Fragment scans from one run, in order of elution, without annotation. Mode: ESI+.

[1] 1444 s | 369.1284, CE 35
135.953 5
164.995 11
182.035 100

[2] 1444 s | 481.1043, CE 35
352.149 100
353.149 23
463.236 6

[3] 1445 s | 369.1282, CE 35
136.070 4
164.974 12
182.000 100

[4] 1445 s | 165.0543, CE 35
118.994 25
122.960 27
146.940 100

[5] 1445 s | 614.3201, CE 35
182.095 25
274.119 18
307.159 34
323.251 19
356.242 43
370.377 24
386.415 19
428.275 25
433.015 100
450.256 22
458.937 20
481.391 54
485.208 37
521.153 20
541.311 73
567.671 19
570.487 30
596.348 35

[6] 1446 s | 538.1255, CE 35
231.115 6
232.096 3
306.060 9
307.175 4
317.075 6
334.083 100
335.141 46
409.108 79
410.099 39
520.245 8
521.329 9

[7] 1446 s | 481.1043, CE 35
352.148 100
353.108 15
463.192 7

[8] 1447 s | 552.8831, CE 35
164.973 16
182.015 100
238.953 7
371.006 5
434.995 9

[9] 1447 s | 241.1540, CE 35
83.971 25
98.102 3
128.121 27
144.127 18
158.147 3
168.101 5
196.088 100
213.123 6

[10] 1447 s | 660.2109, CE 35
213.056 15
293.916 19
310.143 14
416.201 64
480.259 74
485.476 16
492.667 19
515.292 19
528.877 14
557.174 17
574.517 45
581.291 16
583.270 46
585.761 35
615.419 13
616.698 15
642.341 26
648.771 100

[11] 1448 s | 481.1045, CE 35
352.091 100
463.234 6

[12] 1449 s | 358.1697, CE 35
114.990 9
151.137 6
209.258 3
226.032 3
240.954 5
259.236 5
295.144 100
339.869 18
340.725 65

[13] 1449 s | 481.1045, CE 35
352.128 33
353.104 74
354.112 100
464.217 7
465.262 7

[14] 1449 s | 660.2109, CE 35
249.024 20
250.006 28
312.295 25
316.137 20
428.704 19
457.346 26
462.535 21
470.968 24
475.419 36
499.357 42
511.973 26
520.344 29
532.361 97
554.540 84
571.006 52
602.461 34
639.126 73
643.412 100

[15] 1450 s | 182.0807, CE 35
137.107 20
141.881 7
164.982 7
165.996 100

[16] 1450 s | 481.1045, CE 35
352.100 100
463.233 7

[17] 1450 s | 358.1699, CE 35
115.000 6
150.025 3
208.989 5
258.168 7
258.950 20
294.953 100
340.356 18
340.993 35

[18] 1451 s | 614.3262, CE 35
293.289 19
336.856 22
355.394 27
356.360 59
371.136 52
383.248 33
410.376 26
452.390 98
474.022 28
484.101 32
485.212 44
514.134 49
521.364 20
524.121 91
568.013 79
595.660 100
596.507 68
597.793 68

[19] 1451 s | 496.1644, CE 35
145.039 19
163.093 21
176.946 5
206.927 11
231.079 13
249.136 11
267.131 71
303.157 24
320.894 100
323.395 8
338.940 49
356.190 42
367.185 5
383.128 5
407.271 9
443.219 6
452.342 7
460.955 6

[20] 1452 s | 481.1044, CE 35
352.133 100
463.186 7

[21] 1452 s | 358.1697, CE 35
114.999 7
149.965 4
208.875 14
226.140 3
294.149 10
294.962 100
314.189 3
340.319 35
340.963 36

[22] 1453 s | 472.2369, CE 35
244.169 13
258.935 8
264.182 15
292.343 4
295.244 3
340.249 4
341.135 3
364.366 12
400.164 5
418.297 4
426.043 6
428.725 4
436.180 9
437.457 7
444.251 4
454.326 100
455.558 7

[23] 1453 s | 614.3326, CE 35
195.024 12
249.101 16
393.452 19
452.260 17
481.445 14
484.323 19
485.370 16
488.520 26
495.912 28
499.512 13
514.493 13
527.686 19
541.329 57
545.728 45
568.051 24
593.995 15
596.296 100
605.617 12

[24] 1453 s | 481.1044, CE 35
336.108 4
352.134 38
353.165 95
354.121 100
464.181 9
465.164 8

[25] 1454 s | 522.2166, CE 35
164.958 17
182.040 100
390.274 4

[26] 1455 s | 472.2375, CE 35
160.981 8
174.094 17
244.102 6
264.007 64
291.096 6
293.260 5
294.938 36
309.816 7
340.067 17
342.201 9
343.329 6
364.422 11
381.224 7
410.871 7
428.142 12
436.520 7
446.104 9
454.381 100

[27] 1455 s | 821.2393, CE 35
658.966 17
785.277 100
803.063 46

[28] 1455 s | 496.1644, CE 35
145.001 10
162.965 22
206.901 13
231.216 18
249.105 11
267.004 65
285.215 7
302.821 51
320.819 100
338.841 44
356.176 40
367.303 6
396.124 5
406.272 9
407.371 7
443.145 8
452.178 7
478.462 11

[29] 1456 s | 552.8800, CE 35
165.102 16
182.070 100
209.033 20
238.885 55
240.138 5
294.931 16
314.049 7
341.202 14
370.871 50
417.147 6
423.277 7
434.931 12
457.118 6
478.893 12
508.401 7
533.726 12
534.759 13
538.443 7

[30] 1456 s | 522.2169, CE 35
165.022 16
182.092 100
314.241 3
390.402 8

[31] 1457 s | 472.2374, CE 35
174.095 22
244.300 30
258.799 24
264.248 100
291.102 9
295.042 50
333.252 6
339.757 12
341.298 13
344.914 5
358.119 5
365.428 8
373.784 5
417.902 8
436.092 6
444.357 7
454.440 69
464.358 8

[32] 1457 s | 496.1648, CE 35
145.117 12
162.905 12
206.997 15
231.175 12
249.126 8
267.186 100
284.920 14
287.082 9
302.340 22
303.067 31
321.022 99
334.082 8
338.968 44
356.254 71
365.293 6
367.117 8
382.949 9
425.098 12

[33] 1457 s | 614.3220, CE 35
291.184 31
353.179 50
356.232 45
378.270 45
450.152 57
452.050 44
467.216 41
481.579 27
484.189 56
485.334 81
523.224 30
542.060 23
549.949 36
568.347 22
570.198 45
578.245 43
595.472 100
596.280 59

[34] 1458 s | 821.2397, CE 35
401.415 55
421.382 36
527.571 41
690.404 39
692.286 72
764.917 18
775.404 42
777.160 100
804.362 20

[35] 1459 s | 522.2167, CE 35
165.077 15
182.015 100
390.263 5
504.271 3

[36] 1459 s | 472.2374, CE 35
175.153 10
245.203 25
246.271 9
258.905 21
264.172 100
265.094 35
295.101 35
310.704 18
340.205 16
342.136 11
357.269 8
389.857 8
397.997 22
426.944 14
441.218 8
454.354 21
455.363 38
456.160 8

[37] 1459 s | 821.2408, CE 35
365.373 50
476.320 57
481.319 22
482.747 37
556.075 57
674.919 100
675.534 45
688.372 71
689.460 52
775.455 42
789.859 26

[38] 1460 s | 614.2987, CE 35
324.356 30
327.144 24
350.225 50
379.333 26
403.779 28
405.474 72
415.965 73
432.965 30
452.342 34
467.180 29
481.180 53
483.198 53
485.429 27
499.442 35
551.367 23
572.343 69
575.794 22
596.164 100

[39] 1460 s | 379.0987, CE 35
129.054 21
229.154 6
233.139 6
247.076 8
248.903 7
279.156 4
304.086 8
305.297 100
308.107 6
315.069 8
317.038 11
333.068 11
342.105 12
343.246 7
356.023 4
359.949 15
361.102 96
362.170 19

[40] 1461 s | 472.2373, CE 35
163.012 14
174.935 13
217.976 16
245.064 32
258.777 42
259.775 18
264.095 100
265.090 73
288.102 11
295.086 53
314.071 13
333.202 10
346.243 19
403.387 19
411.299 14
445.103 19
455.186 52
456.333 30

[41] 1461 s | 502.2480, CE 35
145.053 6
208.777 19
238.939 100
241.137 9
258.735 10
295.001 44
324.988 12
326.113 27
340.423 5
370.720 89
372.378 6
374.148 18
383.836 11
387.296 5
410.384 8
484.021 17
485.118 33
486.217 15

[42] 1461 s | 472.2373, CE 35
162.998 17
174.114 18
264.323 57
266.196 48
294.039 30
297.253 16
307.314 11
311.834 100
325.240 37
345.194 14
359.313 34
386.063 12
387.412 13
413.952 23
428.504 26
450.762 17
455.393 36
456.332 85

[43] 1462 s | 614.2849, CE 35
235.074 27
307.315 24
315.167 17
330.948 16
381.351 14
382.339 21
407.071 20
426.289 24
447.058 44
482.508 54
485.283 50
498.477 20
505.599 14
541.391 37
568.165 100
578.647 25
595.795 38
596.414 25

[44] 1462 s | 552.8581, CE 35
164.955 18
181.993 100
208.871 17
238.730 24
241.123 8
258.208 6
259.014 12
354.800 15
370.823 29
389.784 10
436.698 12
446.991 8
483.453 7
490.193 14
496.423 8
507.173 17
534.287 17
535.194 22

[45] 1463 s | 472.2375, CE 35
174.080 7
175.000 6
245.132 6
258.746 23
263.240 6
264.163 100
265.255 22
294.940 47
339.665 12
340.691 14
342.219 7
355.317 6
361.387 7
373.004 7
403.366 6
427.222 6
454.659 8
455.331 21

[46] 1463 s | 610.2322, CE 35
203.102 30
249.088 95
263.289 27
267.011 52
268.109 30
318.316 30
329.005 34
386.254 41
402.986 50
447.294 26
448.437 44
469.982 75
480.244 40
519.859 61
528.427 79
591.500 76
592.474 71
593.301 100

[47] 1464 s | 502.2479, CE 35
172.989 12
239.078 84
294.716 64
324.971 25
326.260 40
329.108 9
333.333 9
339.940 19
369.834 21
370.878 100
374.184 76
383.939 10
430.284 11
466.536 10
470.318 12
484.149 17
485.183 32
486.214 19

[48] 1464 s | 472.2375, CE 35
144.948 30
259.041 31
262.225 23
264.095 46
265.114 77
274.199 20
294.106 100
294.881 38
297.296 18
311.945 63
325.147 32
340.705 16
343.110 37
360.904 16
403.350 21
427.981 18
438.144 26
456.305 51

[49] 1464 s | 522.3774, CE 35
165.090 13
182.126 100
390.183 3
391.053 5

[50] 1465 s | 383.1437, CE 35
203.090 8
217.151 6
221.108 10
227.124 5
245.189 9
263.090 61
329.094 5
347.159 13
348.193 7
365.210 100

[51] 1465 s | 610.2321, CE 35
334.169 24
355.039 15
395.317 38
419.310 19
447.114 21
463.105 15
470.086 50
480.269 62
481.270 16
514.196 22
523.166 18
564.337 20
566.316 21
575.050 21
591.477 51
592.245 100
593.209 22
600.337 19

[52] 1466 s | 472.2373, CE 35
132.872 16
259.911 17
264.311 100
265.216 97
266.101 17
288.276 20
294.079 86
295.091 22
296.072 59
297.150 26
310.099 15
312.238 44
324.953 42
341.000 33
342.416 29
431.189 16
455.147 17
456.272 60

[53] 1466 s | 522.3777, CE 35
165.103 16
182.052 100
359.220 4
504.184 8

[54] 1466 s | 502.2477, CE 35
208.944 27
235.168 14
238.948 100
287.985 16
293.934 11
294.887 21
325.321 17
326.141 28
340.017 22
370.711 62
373.442 17
374.202 99
383.715 10
386.437 10
478.827 10
483.041 10
484.248 37
485.195 69

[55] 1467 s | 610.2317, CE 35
281.073 11
287.811 17
296.245 12
318.109 15
333.966 30
407.159 13
425.139 12
434.531 17
447.055 13
448.077 28
470.190 40
480.095 34
480.939 12
564.150 12
591.454 43
592.362 100
593.450 22
602.090 17

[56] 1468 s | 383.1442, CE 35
145.158 3
203.162 12
217.168 5
221.197 11
227.163 4
245.216 8
263.185 65
329.177 5
347.152 11
348.240 6
365.208 100

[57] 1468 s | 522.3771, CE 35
165.107 9
182.049 100
390.829 7
391.899 3
504.329 4

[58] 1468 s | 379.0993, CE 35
129.019 27
132.002 10
153.089 5
181.042 18
182.194 4
232.053 8
234.256 7
246.986 20
250.069 5
288.905 5
305.325 100
332.142 8
333.145 7
338.254 4
355.199 6
360.391 22
361.242 92
362.368 5

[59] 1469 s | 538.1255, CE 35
231.135 6
306.079 12
317.108 5
334.037 100
409.090 71
520.223 12

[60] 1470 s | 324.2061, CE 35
268.179 100

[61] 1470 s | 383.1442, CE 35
203.096 11
217.216 5
221.220 8
227.126 5
245.106 11
263.102 67
299.146 4
329.153 3
347.132 14
348.267 7
365.193 100

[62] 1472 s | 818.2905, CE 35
253.174 9
314.158 27
329.205 72
332.263 24
346.178 18
346.920 22
365.097 74
408.397 12
428.937 8
436.050 100
450.708 13
496.230 18
521.205 34
557.294 18
656.405 22
686.591 54
756.372 12
800.124 59

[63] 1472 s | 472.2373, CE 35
173.990 9
245.144 18
259.237 9
264.044 52
265.053 100
266.075 15
293.914 41
295.076 21
296.207 18
297.077 8
312.268 28
325.034 15
340.204 7
341.021 21
342.027 15
401.415 9
426.844 7
456.278 15

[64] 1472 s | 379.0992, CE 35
181.097 35
182.049 4
234.122 10
247.123 22
248.989 3
250.191 4
289.023 3
305.301 100
333.219 11
337.863 6
343.392 4
361.248 81
362.346 4
369.264 5
369.916 5

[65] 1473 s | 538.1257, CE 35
231.125 6
306.075 12
317.096 5
334.116 100
409.065 75
520.182 12

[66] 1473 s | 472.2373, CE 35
245.200 19
259.081 34
260.061 18
264.049 57
265.092 100
266.120 33
288.688 13
294.328 26
295.111 19
296.035 31
311.668 54
324.856 17
341.040 15
342.029 14
359.126 16
427.307 16
455.467 18
456.342 16

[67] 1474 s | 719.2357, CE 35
366.285 12
377.403 32
379.121 15
379.998 41
393.421 30
431.166 28
503.271 26
516.612 34
525.154 12
586.104 12
587.284 35
655.125 28
675.106 72
701.454 100

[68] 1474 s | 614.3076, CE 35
255.181 35
293.352 24
303.231 44
364.240 61
413.094 54
437.954 64
443.126 75
451.928 54
456.392 41
463.312 42
468.759 58
481.416 48
485.360 49
516.039 80
522.169 100
595.419 32
596.106 72
605.434 24

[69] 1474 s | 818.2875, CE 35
251.242 6
259.136 6
269.190 13
287.322 7
347.038 22
364.971 100
415.054 9
436.413 36
554.453 18
583.119 20
638.098 8
640.325 6
651.376 8
719.612 6
781.345 11
782.250 7
799.895 12
800.778 16

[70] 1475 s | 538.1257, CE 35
231.061 7
306.057 12
307.158 3
317.121 4
334.065 100
335.061 42
409.111 81
410.170 35
520.247 9
521.242 8

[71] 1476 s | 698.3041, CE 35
234.776 19
369.420 26
434.436 26
475.181 57
476.335 15
494.376 17
497.582 38
506.423 21
527.683 52
566.330 100
600.320 84
607.506 46
608.544 35
617.228 35
636.248 15
644.102 24
680.642 22
681.615 15

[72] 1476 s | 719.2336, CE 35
286.309 44
390.836 74
395.364 99
503.362 29
547.197 96
569.655 42
572.272 48
585.124 96
587.270 42
588.433 37
590.364 100
629.314 72
656.634 35
659.290 36
681.353 80
682.468 47
699.272 44
701.192 53

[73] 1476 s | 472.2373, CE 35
144.955 11
245.185 29
260.022 21
264.039 64
265.176 100
266.210 26
293.824 43
295.146 30
295.892 26
312.244 14
325.015 40
338.962 12
340.250 21
341.006 18
342.085 12
342.997 12
428.008 13
455.860 42

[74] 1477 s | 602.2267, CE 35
230.896 100
258.295 30
364.078 98
394.114 75
396.151 54
409.054 38
425.714 53
428.993 29
431.412 47
438.395 33
469.466 83
473.195 27
502.457 47
535.858 53
553.264 28
556.341 28
558.020 71
584.401 74

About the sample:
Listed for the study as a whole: Petroselinum crispum, blank sample
Acquired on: LTQ-FT (Thermo Fisher Scientific)
Sample: treatment: cultivation shelf grown; organism: Petroselinum crispum; tissue: root; cultivar: Paramount
Data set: LC-MS analysis of parsley
Repository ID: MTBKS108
